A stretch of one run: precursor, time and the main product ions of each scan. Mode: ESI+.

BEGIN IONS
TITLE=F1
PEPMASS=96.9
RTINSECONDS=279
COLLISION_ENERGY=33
69.1 9
96.9 999
END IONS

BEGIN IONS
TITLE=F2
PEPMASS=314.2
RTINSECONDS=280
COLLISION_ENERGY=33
133.0 51
134.1 352
135.0 538
191.3 52
192.2 999
193.1 336
194.2 24
END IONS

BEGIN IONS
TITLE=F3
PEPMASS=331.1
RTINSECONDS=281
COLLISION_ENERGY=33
104.9 23
122.0 82
135.1 39
192.1 33
194.0 34
202.1 54
209.0 20
241.1 26
245.0 23
253.0 50
255.1 24
257.3 193
263.0 39
267.3 20
268.3 49
271.6 22
277.4 57
283.4 20
284.3 65
285.3 88
286.1 31
287.3 65
288.2 49
289.2 26
295.3 199
298.2 183
299.3 125
300.3 33
302.2 48
312.5 413
313.3 999
314.3 578
316.1 34
END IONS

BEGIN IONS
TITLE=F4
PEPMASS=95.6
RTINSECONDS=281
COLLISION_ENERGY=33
94.9 418
95.9 999
END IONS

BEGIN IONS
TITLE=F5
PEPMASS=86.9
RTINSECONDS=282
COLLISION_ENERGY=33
68.9 14
86.9 999
END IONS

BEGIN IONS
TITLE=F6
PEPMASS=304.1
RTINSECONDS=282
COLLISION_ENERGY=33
111.0 24
199.1 251
285.1 61
286.3 211
286.9 999
END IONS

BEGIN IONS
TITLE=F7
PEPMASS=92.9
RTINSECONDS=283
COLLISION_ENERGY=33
60.8 514
73.8 22
74.9 22
93.0 999
END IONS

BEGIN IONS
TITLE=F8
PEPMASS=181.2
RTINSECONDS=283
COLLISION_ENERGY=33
132.0 74
133.0 726
134.1 999
135.1 232
149.0 59
160.9 31
161.9 52
163.0 350
164.0 43
END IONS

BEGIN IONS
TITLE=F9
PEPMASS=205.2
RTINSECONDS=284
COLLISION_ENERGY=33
149.0 110
168.9 72
170.0 298
172.9 42
174.0 24
178.0 35
186.0 471
187.0 999
188.1 83
END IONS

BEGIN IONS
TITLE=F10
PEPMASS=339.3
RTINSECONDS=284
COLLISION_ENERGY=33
179.9 134
202.1 59
213.4 35
215.4 35
224.1 36
241.3 106
242.2 108
256.3 37
257.4 99
258.3 115
259.3 100
260.4 73
273.4 34
274.3 85
275.3 69
276.3 131
277.3 123
283.3 70
284.3 97
285.4 52
292.3 80
293.3 113
295.4 79
301.4 191
302.4 817
303.4 819
304.5 82
306.4 33
307.2 46
308.3 408
309.2 502
310.2 95
319.3 109
320.4 841
321.3 999
322.3 73
END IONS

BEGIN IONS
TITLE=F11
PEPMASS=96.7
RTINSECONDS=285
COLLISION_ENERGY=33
95.9 999
96.9 544
END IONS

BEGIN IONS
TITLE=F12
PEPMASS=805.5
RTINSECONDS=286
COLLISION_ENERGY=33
325.3 24
487.3 26
490.5 25
611.4 757
643.3 999
772.5 121
773.4 934
END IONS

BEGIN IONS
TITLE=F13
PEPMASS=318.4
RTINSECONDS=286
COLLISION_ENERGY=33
256.3 999
257.2 166
300.3 111
301.4 22
END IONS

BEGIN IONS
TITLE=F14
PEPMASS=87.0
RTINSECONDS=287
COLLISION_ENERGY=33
68.9 11
86.9 999
END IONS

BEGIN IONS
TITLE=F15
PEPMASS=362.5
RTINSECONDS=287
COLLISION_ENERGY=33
256.3 190
257.4 27
300.5 999
301.5 168
344.5 48
END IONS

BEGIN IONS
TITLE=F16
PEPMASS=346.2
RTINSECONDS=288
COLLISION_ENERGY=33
155.0 250
172.9 999
195.2 29
213.0 166
257.3 31
275.3 446
293.3 665
311.1 505
328.4 46
END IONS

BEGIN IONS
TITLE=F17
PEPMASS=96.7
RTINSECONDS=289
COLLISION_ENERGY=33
68.9 17
97.0 999
END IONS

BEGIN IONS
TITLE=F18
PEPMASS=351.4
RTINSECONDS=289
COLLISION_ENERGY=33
235.2 408
236.2 35
253.3 129
281.3 559
282.2 47
315.4 73
333.3 999
334.3 185
END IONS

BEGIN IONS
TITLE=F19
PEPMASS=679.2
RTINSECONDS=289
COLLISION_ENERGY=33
235.2 37
315.3 63
333.3 114
351.3 999
514.6 23
515.6 49
516.7 40
517.6 34
563.5 54
643.5 36
661.5 125
END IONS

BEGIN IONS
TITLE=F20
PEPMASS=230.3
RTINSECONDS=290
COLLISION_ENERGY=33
212.2 999
213.2 161
END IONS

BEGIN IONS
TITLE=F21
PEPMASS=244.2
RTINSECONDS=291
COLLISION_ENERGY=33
226.2 999
END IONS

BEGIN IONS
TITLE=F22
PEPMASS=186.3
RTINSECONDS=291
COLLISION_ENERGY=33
56.9 745
71.0 999
72.0 26
84.9 699
86.0 36
98.9 90
110.0 21
112.8 38
167.0 81
168.0 57
168.9 135
END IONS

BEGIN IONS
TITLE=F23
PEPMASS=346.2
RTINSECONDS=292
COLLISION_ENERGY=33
109.0 24
155.1 254
173.0 882
195.0 68
213.1 535
235.2 38
253.1 74
257.4 45
275.3 626
285.3 21
293.2 999
311.0 878
327.3 37
328.3 77
329.3 47
END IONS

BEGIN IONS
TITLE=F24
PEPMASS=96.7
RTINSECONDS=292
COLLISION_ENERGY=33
55.0 9
96.9 999
END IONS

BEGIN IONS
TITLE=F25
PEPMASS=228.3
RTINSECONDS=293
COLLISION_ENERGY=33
95.0 30
96.9 25
108.9 35
110.9 22
133.1 23
147.0 21
151.0 36
159.1 39
175.2 582
193.2 999
210.3 419
211.2 737
212.2 20
END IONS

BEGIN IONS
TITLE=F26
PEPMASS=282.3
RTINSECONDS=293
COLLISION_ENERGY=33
250.2 999
251.2 92
END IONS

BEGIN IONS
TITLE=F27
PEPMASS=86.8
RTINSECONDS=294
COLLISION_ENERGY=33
69.0 14
86.8 999
END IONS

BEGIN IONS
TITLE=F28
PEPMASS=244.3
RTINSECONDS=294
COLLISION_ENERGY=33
84.9 110
99.0 28
107.8 26
173.1 21
175.0 26
176.0 47
177.0 25
183.2 32
184.6 20
187.2 25
196.9 23
198.0 102
199.1 40
208.1 23
209.1 43
211.0 86
212.0 78
213.0 31
215.1 124
225.2 173
226.3 999
227.2 420
228.4 24
229.2 21
232.7 27
END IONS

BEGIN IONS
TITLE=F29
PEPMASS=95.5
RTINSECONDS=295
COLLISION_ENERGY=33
95.0 430
95.9 999
END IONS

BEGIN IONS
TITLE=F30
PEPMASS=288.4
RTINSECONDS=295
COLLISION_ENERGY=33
88.0 69
102.0 73
106.0 117
244.3 64
269.5 188
270.4 999
271.4 195
END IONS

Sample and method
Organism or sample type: Nicotiana tabacum
Strain: White Burley
Material: leaf
Method: LC-MS positive ion mode, Thermo LTQ
Title: M-CMV infected Nicotiana tabacum
